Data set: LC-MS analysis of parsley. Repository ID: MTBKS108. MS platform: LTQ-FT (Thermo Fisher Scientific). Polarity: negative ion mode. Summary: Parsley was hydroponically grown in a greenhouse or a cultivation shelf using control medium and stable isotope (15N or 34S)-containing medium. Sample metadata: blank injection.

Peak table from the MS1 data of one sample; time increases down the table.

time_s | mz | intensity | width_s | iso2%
4886 | 481.9964 | 8.3e2 | 74 | -
4888 | 313.2380 | 7.6e2 | 51 | -
4891 | 315.2541 | 7.2e2 | 27 | -
4894 | 297.8225 | 1.1e3 | 88 | -
4894 | 280.9828 | 8.3e2 | 145 | -
4894 | 394.7955 | 8.1e2 | 22 | -
4897 | 251.0715 | 2.5e3 | 25 | -
4897 | 389.2365 | 1.3e3 | 57 | -
4897 | 524.1167 | 7.8e2 | 35 | -
4899 | 614.1530 | 2.6e3 | 19 | -
4899 | 690.9137 | 2.6e3 | 30 | -
4899 | 552.7361 | 2.4e3 | 30 | -
4899 | 1265.9838 | 1.6e3 | 73 | -
4899 | 325.1381 | 1.1e3 | 30 | -
4899 | 345.4592 | 1.0e3 | 19 | -
4899 | 368.4936 | 1.0e3 | 19 | -
4899 | 368.4872 | 9.7e2 | 72 | -
4899 | 670.9593 | 9.1e2 | 30 | -
4899 | 325.1421 | 8.0e2 | 22 | -
4902 | 375.2935 | 1.7e3 | 90 | -
4902 | 325.1255 | 9.6e2 | 41 | -
4902 | 614.0460 | 7.8e2 | 16 | -
4905 | 448.5414 | 1.3e3 | 600 | -
4905 | 747.8720 | 8.9e2 | 159 | -
4905 | 394.8087 | 7.9e2 | 13 | -
4907 | 789.5988 | 1.8e3 | 32 | -
4907 | 491.1332 | 1.1e3 | 22 | -
4907 | 499.3745 | 1.0e3 | 14 | -
4907 | 794.9496 | 9.0e2 | 32 | -
4907 | 580.9637 | 7.6e2 | 22 | -
4910 | 516.7292 | 1.0e3 | 126 | -
4910 | 331.2488 | 9.5e2 | 123 | -
4910 | 485.2824 | 7.9e2 | 54 | -
4913 | 520.2161 | 1.8e3 | 98 | -
4913 | 397.2544 | 1.3e3 | 153 | -
4913 | 551.1452 | 8.2e2 | 27 | -
4916 | 502.4695 | 1.5e3 | 36 | -
4916 | 449.3819 | 9.0e2 | 77 | -
4916 | 519.9655 | 7.3e2 | 33 | -
4916 | 271.2277 | 7.3e2 | 126 | -
4918 | 789.5888 | 1.8e3 | 22 | -
4918 | 564.1337 | 9.6e2 | 61 | -
4918 | 520.8451 | 8.9e2 | 17 | -
4921 | 1105.4073 | 2.0e3 | 36 | -
4921 | 443.2235 | 1.6e3 | 183 | -
4921 | 422.2653 | 1.1e3 | 14 | -
4927 | 368.4737 | 1.2e3 | 57 | -
4927 | 963.5449 | 7.3e2 | 76 | -
4929 | 282.0982 | 2.5e3 | 19 | -
4929 | 552.7080 | 2.2e3 | 36 | -
4929 | 640.9681 | 1.3e3 | 33 | -
4929 | 454.2733 | 1.0e3 | 22 | -
4932 | 552.7282 | 1.9e3 | 60 | -
4932 | 339.2356 | 1.1e3 | 30 | -
4932 | 299.2588 | 8.6e2 | 22 | -
4935 | 518.0926 | 1.4e3 | 65 | -
4935 | 516.7287 | 9.8e2 | 50 | -
4935 | 391.2331 | 9.5e2 | 28 | -
4935 | 1129.4257 | 7.3e2 | 33 | -
4938 | 368.4912 | 8.9e2 | 14 | -
4940 | 789.6231 | 1.9e3 | 14 | -
4940 | 359.2620 | 1.2e3 | 22 | -
4943 | 1105.3999 | 1.6e3 | 22 | -
4943 | 620.1794 | 1.2e3 | 17 | -
4946 | 1381.7814 | 2.1e3 | 19 | -
4946 | 407.2653 | 1.4e3 | 145 | -
4946 | 449.3126 | 7.8e2 | 28 | -
4946 | 461.2341 | 7.3e2 | 83 | -
4949 | 368.4931 | 1.3e3 | 55 | -
4949 | 1118.8824 | 9.1e2 | 72 | -
4949 | 794.4761 | 7.7e2 | 33 | -
4949 | 263.2098 | 7.3e2 | 17 | -
4952 | 429.2441 | 1.6e3 | 137 | -
4952 | 285.2070 | 1.1e3 | 50 | -
4952 | 395.2390 | 1.1e3 | 66 | -
4952 | 1088.7966 | 9.2e2 | 66 | -
4952 | 331.2306 | 9.1e2 | 109 | -
4954 | 229.1807 | 1.1e3 | 85 | -
4954 | 493.1301 | 1.1e3 | 33 | -
4954 | 425.1707 | 9.3e2 | 19 | -
4954 | 422.7984 | 8.3e2 | 61 | -
4957 | 552.7357 | 2.4e3 | 50 | -
4957 | 393.2231 | 1.4e3 | 233 | -
4957 | 439.2728 | 9.1e2 | 52 | -
4960 | 438.2526 | 1.4e3 | 120 | -
4960 | 371.2255 | 1.0e3 | 96 | -
4960 | 425.1802 | 1.0e3 | 85 | -
4963 | 921.2154 | 1.1e3 | 39 | -
4963 | 482.8586 | 7.1e2 | 47 | -
4965 | 552.7470 | 2.3e3 | 17 | -
4965 | 313.2384 | 1.2e3 | 49 | -
4965 | 325.1477 | 1.1e3 | 33 | -
4965 | 390.2758 | 8.9e2 | 113 | -
4968 | 789.6180 | 2.1e3 | 47 | -
4968 | 1105.4501 | 1.9e3 | 30 | -
4968 | 325.1398 | 9.6e2 | 74 | -
4968 | 460.6146 | 9.1e2 | 22 | -
4971 | 368.5002 | 1.2e3 | 22 | -
4974 | 406.2704 | 9.6e2 | 17 | -
4974 | 381.2594 | 8.5e2 | 53 | -
4974 | 343.2669 | 8.0e2 | 61 | -
4976 | 339.2359 | 1.1e3 | 50 | -
4979 | 339.2359 | 1.2e3 | 41 | -
4979 | 420.2421 | 1.0e3 | 104 | -
4982 | 614.1686 | 2.6e3 | 19 | -
4982 | 392.9765 | 1.9e3 | 28 | -
4982 | 502.4991 | 1.6e3 | 36 | -
4982 | 331.2489 | 1.3e3 | 66 | -
4982 | 559.4536 | 1.1e3 | 206 | -
4982 | 325.1521 | 9.8e2 | 22 | -
4982 | 1129.4203 | 7.5e2 | 19 | -
4985 | 425.1918 | 9.1e2 | 39 | -
4987 | 690.9044 | 2.4e3 | 27 | -
4987 | 552.7254 | 2.4e3 | 38 | -
4987 | 417.2312 | 1.5e3 | 52 | -
4987 | 311.2228 | 8.8e2 | 44 | -
4987 | 563.2493 | 8.5e2 | 19 | -
4990 | 690.9639 | 1.3e3 | 25 | -
4990 | 502.4780 | 1.3e3 | 49 | -
4990 | 271.2278 | 7.4e2 | 61 | -
4993 | 405.2676 | 2.2e3 | 25 | -
4993 | 482.3193 | 7.5e2 | 25 | -
4996 | 518.0929 | 1.1e3 | 69 | -
4996 | 325.1422 | 9.7e2 | 41 | -
4996 | 425.1818 | 8.6e2 | 19 | -
4996 | 544.9660 | 7.4e2 | 33 | -
4998 | 1348.9421 | 2.0e3 | 46 | -
4998 | 407.2651 | 1.8e3 | 115 | -
4998 | 482.2115 | 9.9e2 | 279 | -
4998 | 481.9962 | 9.6e2 | 137 | -
4998 | 518.2181 | 8.3e2 | 49 | -
4998 | 510.4955 | 7.3e2 | 11 | -
5001 | 229.1810 | 1.5e3 | 41 | -
5001 | 353.2152 | 1.3e3 | 25 | -
5001 | 297.8227 | 8.9e2 | 38 | -
5001 | 520.0894 | 8.6e2 | 33 | -
5001 | 345.4493 | 8.4e2 | 22 | -
5001 | 451.2917 | 7.5e2 | 36 | -
5004 | 690.8796 | 2.5e3 | 16 | -
5004 | 422.2657 | 1.8e3 | 104 | -
5004 | 921.1631 | 9.5e2 | 16 | -
5004 | 563.5431 | 9.0e2 | 91 | -
5006 | 331.2309 | 1.7e3 | 47 | -
5006 | 454.2734 | 1.4e3 | 25 | -
5006 | 345.4533 | 1.2e3 | 25 | -
5006 | 394.8043 | 8.8e2 | 52 | -
5006 | 325.1319 | 8.3e2 | 22 | -
5006 | 243.1962 | 7.8e2 | 99 | -
5006 | 688.5809 | 7.6e2 | 69 | -
5009 | 315.2539 | 1.3e3 | 27 | -
5009 | 449.3118 | 8.1e2 | 52 | -
5012 | 404.2553 | 1.4e3 | 164 | -
5012 | 368.9763 | 1.0e3 | 27 | -
5012 | 412.9663 | 7.9e2 | 16 | -
5015 | 518.0932 | 1.3e3 | 22 | -
5015 | 467.2319 | 1.2e3 | 69 | -
5015 | 345.4593 | 1.2e3 | 46 | -
5015 | 805.5082 | 1.1e3 | 57 | -
5015 | 329.2329 | 7.9e2 | 74 | -
5015 | 745.5505 | 7.8e2 | 36 | -
5015 | 480.9233 | 7.1e2 | 33 | -
5017 | 921.2130 | 1.2e3 | 25 | -
5017 | 517.2256 | 9.5e2 | 38 | -
5020 | 521.2192 | 7.4e2 | 19 | -
5023 | 405.2677 | 2.0e3 | 33 | -
5023 | 425.1944 | 9.2e2 | 19 | -
5026 | 1381.7964 | 1.9e3 | 25 | -
5026 | 358.2495 | 9.1e2 | 27 | -
5026 | 425.1819 | 9.0e2 | 33 | -
5028 | 552.7355 | 2.4e3 | 30 | -
5028 | 502.4871 | 1.4e3 | 27 | -
5028 | 313.2382 | 1.3e3 | 36 | -
5028 | 518.2187 | 7.7e2 | 19 | -
5031 | 389.2727 | 2.6e3 | 399 | -
5031 | 345.4618 | 1.2e3 | 22 | -
5031 | 394.8115 | 8.9e2 | 63 | -
5031 | 341.2518 | 8.3e2 | 49 | -
5034 | 339.2359 | 1.6e3 | 66 | -
5034 | 518.0933 | 1.3e3 | 93 | -
5034 | 412.2371 | 9.9e2 | 22 | -
5034 | 565.6092 | 9.0e2 | 132 | -
5034 | 481.5663 | 8.6e2 | 110 | -
5034 | 329.2327 | 8.5e2 | 60 | -
5034 | 510.4945 | 8.3e2 | 22 | -
5034 | 424.2734 | 7.6e2 | 107 | -
5037 | 837.2199 | 1.0e3 | 197 | -
5037 | 475.2131 | 9.4e2 | 63 | -
5037 | 960.9715 | 8.5e2 | 69 | -
5037 | 422.7970 | 8.2e2 | 77 | -
5039 | 794.9495 | 9.0e2 | 33 | -
5039 | 826.5501 | 7.8e2 | 16 | -
5042 | 1381.8504 | 1.9e3 | 25 | -
5045 | 1105.4847 | 1.8e3 | 22 | -
5045 | 789.6415 | 1.8e3 | 16 | -
5045 | 251.0713 | 1.6e3 | 66 | -
5045 | 502.5060 | 1.2e3 | 16 | -
5045 | 368.5071 | 8.8e2 | 11 | -
5045 | 399.2516 | 8.1e2 | 27 | -
5045 | 445.2201 | 7.3e2 | 104 | -
5048 | 397.2544 | 1.6e3 | 88 | -
